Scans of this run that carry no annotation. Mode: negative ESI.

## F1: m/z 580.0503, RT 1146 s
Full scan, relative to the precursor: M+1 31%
# ProductMz | Height
580.050 | 999
560.045 | 20
559.037 | 17
511.045 | 7
491.048 | 19
367.036 | 86
220.837 | 7
215.010 | 114
60.944 | 20
51.962 | 7

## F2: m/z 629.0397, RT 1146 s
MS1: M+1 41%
# ProductMz | Height
629.039 | 999
521.026 | 15
219.086 | 50
133.179 | 17
57.948 | 16

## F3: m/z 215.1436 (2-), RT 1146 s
# ProductMz | Height
194.988 | 44
182.859 | 77
170.870 | 33
166.992 | 31
157.863 | 283
128.995 | 20
126.880 | 82
125.872 | 999
122.894 | 30

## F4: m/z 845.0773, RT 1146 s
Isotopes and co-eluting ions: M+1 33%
# ProductMz | Height
845.073 | 934
651.400 | 377
532.036 | 343
253.067 | 330
218.984 | 999
218.959 | 796

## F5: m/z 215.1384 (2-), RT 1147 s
# ProductMz | Height
218.094 | 59
197.118 | 23
194.988 | 56
182.859 | 155
170.871 | 42
166.992 | 30
159.043 | 27
157.862 | 332
126.880 | 81
125.872 | 999
122.893 | 26

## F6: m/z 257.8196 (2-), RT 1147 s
# ProductMz | Height
257.819 | 24
221.842 | 999
219.845 | 495

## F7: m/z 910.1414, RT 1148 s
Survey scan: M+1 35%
# ProductMz | Height
789.849 | 114
579.899 | 142
413.701 | 118
248.128 | 121
215.949 | 999
215.923 | 345
195.234 | 108
135.963 | 102

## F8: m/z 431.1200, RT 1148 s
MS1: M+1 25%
# ProductMz | Height
431.117 | 147
411.006 | 301
401.198 | 80
390.997 | 138
370.993 | 90
231.075 | 999
218.966 | 342
199.037 | 673
173.058 | 470
152.995 | 251
129.949 | 74
80.944 | 71

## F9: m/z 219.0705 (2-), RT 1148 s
# ProductMz | Height
202.887 | 421
201.880 | 245
201.835 | 999
199.000 | 214
198.982 | 366
184.876 | 360
178.993 | 192
175.037 | 206
174.989 | 755
170.987 | 216
161.857 | 333
160.842 | 732
158.892 | 319
129.867 | 790
128.870 | 187
127.869 | 286
61.987 | 408
60.590 | 199

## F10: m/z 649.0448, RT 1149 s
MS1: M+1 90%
# ProductMz | Height
649.046 | 999
629.040 | 29
580.052 | 22
525.811 | 11
481.012 | 12
435.023 | 185
387.029 | 12
367.021 | 20
347.015 | 21
245.169 | 11
238.836 | 10
213.015 | 22
90.967 | 10
60.938 | 29

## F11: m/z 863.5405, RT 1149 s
# ProductMz | Height
790.724 | 567
759.796 | 617
701.846 | 898
265.081 | 570
213.013 | 807
204.200 | 483
178.010 | 603
60.940 | 929
60.936 | 999

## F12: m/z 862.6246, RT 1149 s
# ProductMz | Height
364.886 | 460
291.028 | 492
213.014 | 999
118.157 | 411

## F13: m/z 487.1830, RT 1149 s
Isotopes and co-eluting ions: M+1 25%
# ProductMz | Height
487.184 | 641
385.377 | 74
259.107 | 999
215.754 | 90
189.209 | 67
74.887 | 85
73.040 | 665

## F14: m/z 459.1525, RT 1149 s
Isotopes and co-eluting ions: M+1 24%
# ProductMz | Height
459.152 | 309
343.173 | 48
284.061 | 50
255.190 | 35
245.091 | 999
199.764 | 46
169.930 | 36
160.139 | 41
147.976 | 40
110.037 | 38

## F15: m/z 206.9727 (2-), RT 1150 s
# ProductMz | Height
216.981 | 38
206.972 | 264
174.861 | 70
164.895 | 48
163.846 | 130
162.982 | 999
162.839 | 116
159.859 | 98
157.862 | 49
127.869 | 313
126.873 | 21
125.872 | 187
118.992 | 498
75.002 | 57

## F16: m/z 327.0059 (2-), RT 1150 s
# ProductMz | Height
327.005 | 999
307.000 | 208
288.361 | 19
286.992 | 80
218.009 | 102
174.375 | 17
148.404 | 17
135.363 | 19
119.242 | 16
60.623 | 28
55.152 | 18

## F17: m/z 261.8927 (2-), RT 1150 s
# ProductMz | Height
279.858 | 165
261.893 | 519
246.869 | 395
242.919 | 184
228.903 | 207
225.837 | 92
225.799 | 35
224.909 | 82
223.840 | 675
220.854 | 88
219.846 | 999
218.661 | 116
218.635 | 59
210.892 | 107
202.887 | 76
184.877 | 49
160.841 | 202
99.925 | 32
90.343 | 36
60.598 | 36
57.357 | 37
53.689 | 32

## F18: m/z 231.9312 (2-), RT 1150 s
# ProductMz | Height
218.728 | 129
218.703 | 169
204.884 | 171
187.942 | 615
186.934 | 452
186.874 | 128
185.950 | 205
183.894 | 159
181.897 | 483
175.942 | 897
159.859 | 261
144.923 | 200
143.951 | 386
142.943 | 251
129.935 | 305
127.869 | 999
116.928 | 454
115.920 | 459
100.932 | 411
99.925 | 755
84.937 | 169
60.597 | 125

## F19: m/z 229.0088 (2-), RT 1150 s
# ProductMz | Height
246.931 | 11
229.010 | 999
218.714 | 39
209.003 | 27
204.882 | 21
202.887 | 33
188.997 | 28
184.877 | 26
182.954 | 40
181.897 | 81
179.903 | 10
167.144 | 12
157.862 | 16
142.992 | 15
138.965 | 9
125.872 | 86
100.925 | 18
99.925 | 24
80.916 | 247
67.402 | 10
60.596 | 15

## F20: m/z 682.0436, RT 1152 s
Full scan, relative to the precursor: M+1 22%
# ProductMz | Height
682.046 | 464
650.056 | 71
453.033 | 999
229.009 | 63
215.910 | 396
213.015 | 339
193.005 | 36
143.011 | 186
57.078 | 31

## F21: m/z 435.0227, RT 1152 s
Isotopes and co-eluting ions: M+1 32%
# ProductMz | Height
435.023 | 999
415.016 | 26
395.016 | 8
367.016 | 7
349.825 | 6
347.012 | 27
327.005 | 27
301.704 | 12
215.965 | 6
215.936 | 14
215.902 | 38
215.870 | 13
174.956 | 11
152.995 | 18
62.998 | 6
60.940 | 11

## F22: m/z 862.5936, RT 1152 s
# ProductMz | Height
432.092 | 431
301.700 | 476
218.991 | 999
218.966 | 949
213.014 | 871

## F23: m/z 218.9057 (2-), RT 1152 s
# ProductMz | Height
217.271 | 870
217.246 | 246
202.887 | 201
201.879 | 241
201.835 | 787
199.000 | 222
198.982 | 427
184.876 | 305
178.992 | 257
175.038 | 326
174.990 | 999
172.884 | 228
170.987 | 320
160.842 | 616
158.892 | 234
154.992 | 278
129.866 | 533
128.870 | 237
127.870 | 249
61.987 | 453

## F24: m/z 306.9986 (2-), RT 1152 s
# ProductMz | Height
307.000 | 999
301.661 | 32
286.992 | 282
266.986 | 69
240.988 | 30
236.996 | 31
217.260 | 168
214.925 | 71
183.827 | 27
142.624 | 29
139.681 | 26
72.648 | 25
66.259 | 27
65.073 | 28
60.657 | 42
58.351 | 27
54.878 | 25
50.119 | 21

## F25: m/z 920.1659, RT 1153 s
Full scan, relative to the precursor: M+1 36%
# ProductMz | Height
458.754 | 458
272.611 | 463
219.435 | 825
219.410 | 999
116.963 | 414
110.796 | 438
68.208 | 484

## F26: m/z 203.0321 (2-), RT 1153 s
# ProductMz | Height
221.842 | 34
216.380 | 60
203.032 | 344
182.987 | 25
161.013 | 25
160.892 | 58
160.046 | 28
159.042 | 999
123.877 | 44

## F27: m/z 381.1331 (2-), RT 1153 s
# ProductMz | Height
381.134 | 999
360.992 | 44
340.987 | 81
296.387 | 46
240.066 | 101
218.967 | 177
208.075 | 105
154.053 | 123
142.554 | 42
130.869 | 49
96.959 | 53
60.591 | 54
57.415 | 48

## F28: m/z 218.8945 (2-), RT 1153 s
# ProductMz | Height
202.888 | 194
201.881 | 179
201.834 | 829
199.000 | 290
198.982 | 421
190.991 | 200
184.876 | 270
178.993 | 286
175.037 | 317
174.989 | 999
172.883 | 278
170.987 | 217
161.856 | 198
160.842 | 418
158.893 | 217
157.884 | 196
142.898 | 160
129.867 | 517
128.870 | 207
127.869 | 247
61.987 | 265
60.590 | 199

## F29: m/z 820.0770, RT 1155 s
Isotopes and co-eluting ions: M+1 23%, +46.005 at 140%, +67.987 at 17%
# ProductMz | Height
820.081 | 999
702.210 | 221
643.012 | 163
284.706 | 147
266.300 | 140
154.886 | 131
114.879 | 124
60.940 | 402

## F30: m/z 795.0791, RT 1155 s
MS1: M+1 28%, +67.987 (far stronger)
# ProductMz | Height
795.075 | 290
546.097 | 70
461.309 | 79
215.217 | 999
213.015 | 83
159.844 | 73
98.884 | 69

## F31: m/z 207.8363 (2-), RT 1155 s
# ProductMz | Height
219.338 | 41
207.839 | 51
163.986 | 57
163.847 | 391
162.982 | 32
162.839 | 402
161.885 | 21
159.860 | 265
157.863 | 135
127.870 | 999
125.872 | 511
118.992 | 20

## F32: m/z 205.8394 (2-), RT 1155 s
# ProductMz | Height
205.841 | 32
162.983 | 38
161.849 | 275
160.842 | 279
157.863 | 283
125.872 | 999
118.992 | 24

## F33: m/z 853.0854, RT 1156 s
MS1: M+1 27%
# ProductMz | Height
853.088 | 999
648.001 | 105
323.909 | 105
301.699 | 103
218.129 | 601
213.014 | 172
168.133 | 105
160.141 | 102

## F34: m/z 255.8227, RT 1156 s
# ProductMz | Height
219.845 | 999
217.850 | 21
201.835 | 20

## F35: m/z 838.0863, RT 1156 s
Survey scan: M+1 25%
# ProductMz | Height
838.087 | 567
499.125 | 272
317.040 | 269
219.050 | 999
162.200 | 236
116.145 | 251

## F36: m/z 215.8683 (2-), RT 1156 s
# ProductMz | Height
170.870 | 33
157.863 | 321
126.880 | 84
125.872 | 999
61.987 | 31

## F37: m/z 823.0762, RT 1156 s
# ProductMz | Height
819.290 | 422
702.281 | 703
415.182 | 431
413.830 | 422
248.001 | 376
208.843 | 435
91.875 | 372
83.866 | 435
60.937 | 999

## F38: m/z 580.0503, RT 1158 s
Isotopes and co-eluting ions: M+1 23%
# ProductMz | Height
580.050 | 999
560.041 | 16
559.036 | 14
547.036 | 8
491.044 | 17
471.026 | 8
367.036 | 80
215.016 | 110
179.121 | 7
160.841 | 6
138.999 | 7
95.921 | 6
60.946 | 11
60.943 | 20

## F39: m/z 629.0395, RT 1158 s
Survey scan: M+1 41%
# ProductMz | Height
629.039 | 999
511.042 | 16
481.014 | 16
219.077 | 78
182.134 | 15
105.855 | 15
87.061 | 13

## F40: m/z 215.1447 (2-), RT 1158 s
# ProductMz | Height
194.988 | 57
182.860 | 78
170.871 | 37
166.992 | 29
159.043 | 25
157.862 | 295
126.880 | 71
125.872 | 999
122.894 | 38
78.918 | 22

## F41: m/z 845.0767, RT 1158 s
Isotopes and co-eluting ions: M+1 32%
# ProductMz | Height
845.072 | 672
531.327 | 225
218.979 | 999
218.956 | 424
73.086 | 219

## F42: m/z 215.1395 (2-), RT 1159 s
# ProductMz | Height
219.085 | 33
219.059 | 34
194.988 | 64
182.859 | 114
170.870 | 39
166.992 | 36
159.042 | 21
157.863 | 309
153.128 | 23
128.995 | 29
126.880 | 70
125.872 | 999
122.893 | 41
78.918 | 25

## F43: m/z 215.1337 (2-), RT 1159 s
# ProductMz | Height
218.065 | 26
218.038 | 35
194.988 | 48
182.860 | 96
170.871 | 41
166.993 | 32
157.863 | 278
126.880 | 78
125.872 | 999
122.894 | 41

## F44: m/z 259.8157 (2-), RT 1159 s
# ProductMz | Height
259.817 | 33
223.839 | 632
221.842 | 999
217.850 | 24
60.944 | 25

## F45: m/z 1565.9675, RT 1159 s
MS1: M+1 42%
# ProductMz | Height
981.751 | 272
942.495 | 259
908.868 | 230
834.669 | 234
801.117 | 219
727.784 | 212
383.990 | 234
234.245 | 218
217.484 | 999
217.458 | 454
166.544 | 209

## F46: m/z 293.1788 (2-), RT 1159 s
# ProductMz | Height
293.180 | 999
217.462 | 203
211.712 | 26
188.815 | 32
184.574 | 25
178.464 | 27
159.258 | 30
106.072 | 27
100.509 | 29
99.837 | 25
96.959 | 579
92.994 | 26
60.644 | 30
50.992 | 25

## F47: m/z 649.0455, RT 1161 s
# ProductMz | Height
649.046 | 999
629.042 | 28
596.926 | 15
580.050 | 21
534.535 | 15
521.030 | 19
435.023 | 194
387.026 | 20
367.020 | 26
213.014 | 23
85.919 | 12

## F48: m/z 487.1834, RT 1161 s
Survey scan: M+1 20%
# ProductMz | Height
487.182 | 487
426.982 | 82
259.136 | 117
259.107 | 999
206.941 | 70
74.034 | 60
73.040 | 746
60.941 | 107

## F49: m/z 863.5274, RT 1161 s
# ProductMz | Height
859.715 | 392
701.620 | 688
701.371 | 374
435.027 | 552
301.710 | 564
213.014 | 999
60.947 | 407
60.944 | 432
60.936 | 790

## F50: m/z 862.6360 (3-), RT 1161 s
# ProductMz | Height
2391.818 | 250
1888.848 | 251
940.146 | 274
389.618 | 213
301.656 | 233
218.017 | 208
215.955 | 999
215.928 | 924

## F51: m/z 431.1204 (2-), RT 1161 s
# ProductMz | Height
454.784 | 78
431.122 | 200
411.004 | 231
399.663 | 72
390.999 | 113
387.231 | 72
231.097 | 87
231.075 | 999
215.942 | 535
215.916 | 244
199.037 | 748
173.058 | 470
160.841 | 97
152.996 | 238
100.775 | 76
85.235 | 76
72.045 | 79
60.756 | 152

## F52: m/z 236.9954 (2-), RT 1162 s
# ProductMz | Height
236.998 | 999
219.312 | 202
219.290 | 85
216.990 | 395
200.491 | 59
188.997 | 56
186.998 | 113
180.593 | 58
179.839 | 53
113.956 | 69
101.778 | 59
100.719 | 57
95.981 | 55
60.578 | 74
55.193 | 52

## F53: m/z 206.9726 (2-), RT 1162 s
# ProductMz | Height
218.985 | 31
206.972 | 266
174.861 | 59
164.895 | 29
163.846 | 145
162.982 | 999
162.838 | 161
159.860 | 95
157.862 | 54
127.869 | 361
126.873 | 21
125.872 | 204
118.992 | 532
75.002 | 61

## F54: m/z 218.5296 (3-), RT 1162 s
# ProductMz | Height
628.876 | 28
301.659 | 94
199.840 | 34
199.001 | 49
198.982 | 51
186.889 | 30
181.898 | 76
178.993 | 34
175.037 | 39
174.989 | 208
172.884 | 59
172.868 | 40
170.988 | 45
167.656 | 32
159.859 | 259
158.892 | 29
128.878 | 38
128.869 | 37
127.870 | 999
76.905 | 28
61.987 | 58
60.939 | 72

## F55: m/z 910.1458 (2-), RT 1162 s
# ProductMz | Height
741.974 | 302
548.567 | 274
482.238 | 262
428.078 | 241
383.134 | 257
218.657 | 999
90.908 | 238

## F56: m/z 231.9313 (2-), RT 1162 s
# ProductMz | Height
218.924 | 142
218.637 | 426
204.885 | 348
187.941 | 525
186.935 | 386
185.951 | 153
181.898 | 580
175.941 | 722
159.860 | 271
147.946 | 116
144.923 | 266
143.951 | 470
142.944 | 290
129.936 | 350
127.869 | 999
116.928 | 426
115.920 | 468
100.933 | 350
99.925 | 857
84.938 | 250
60.599 | 111
60.596 | 112

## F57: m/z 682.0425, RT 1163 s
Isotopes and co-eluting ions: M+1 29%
# ProductMz | Height
682.044 | 527
650.049 | 107
453.034 | 999
359.663 | 45
250.255 | 38
239.009 | 46
215.913 | 408
213.014 | 382
143.010 | 179

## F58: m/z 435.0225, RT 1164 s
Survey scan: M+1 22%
# ProductMz | Height
435.023 | 999
415.018 | 26
395.008 | 9
367.019 | 8
347.014 | 22
327.005 | 30
306.998 | 8
279.761 | 6
217.008 | 11
216.982 | 25
174.955 | 7
152.996 | 12
122.131 | 7

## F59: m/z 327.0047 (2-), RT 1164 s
# ProductMz | Height
327.005 | 999
307.001 | 264
286.992 | 90
218.717 | 95
143.090 | 17
135.086 | 19
124.785 | 16
103.316 | 17
73.134 | 20
60.598 | 17
51.724 | 16
50.705 | 21

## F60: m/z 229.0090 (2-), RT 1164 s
# ProductMz | Height
246.933 | 14
229.010 | 999
218.727 | 16
218.693 | 22
210.949 | 15
209.004 | 21
204.884 | 20
202.887 | 38
199.247 | 11
188.997 | 23
185.059 | 15
184.877 | 17
182.954 | 36
181.897 | 85
157.863 | 22
126.880 | 18
125.873 | 82
125.748 | 12
100.925 | 19
99.925 | 28
92.995 | 15
80.916 | 265

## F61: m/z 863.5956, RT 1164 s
# ProductMz | Height
702.051 | 491
600.953 | 296
213.014 | 574
152.050 | 315
81.106 | 314
60.936 | 999

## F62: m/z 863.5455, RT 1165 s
# ProductMz | Height
702.754 | 999
600.208 | 479
311.085 | 434
213.015 | 964
60.941 | 948

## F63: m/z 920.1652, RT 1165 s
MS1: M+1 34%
# ProductMz | Height
920.159 | 999
448.471 | 680
222.082 | 601
173.848 | 554
95.088 | 702

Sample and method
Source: Danio rerio
Acquired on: Thermo Q Exactive HF-X Orbitrap
Sample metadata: method: reversed phase C18, positive/negative switching, lipidomics; material: muscle; time: 4 weeks; genotype: tango2 mutant; chromatography: Reversed phase; ACQUITY UPLC BEH C18 (100 x 2.1mm,1.7um)
Data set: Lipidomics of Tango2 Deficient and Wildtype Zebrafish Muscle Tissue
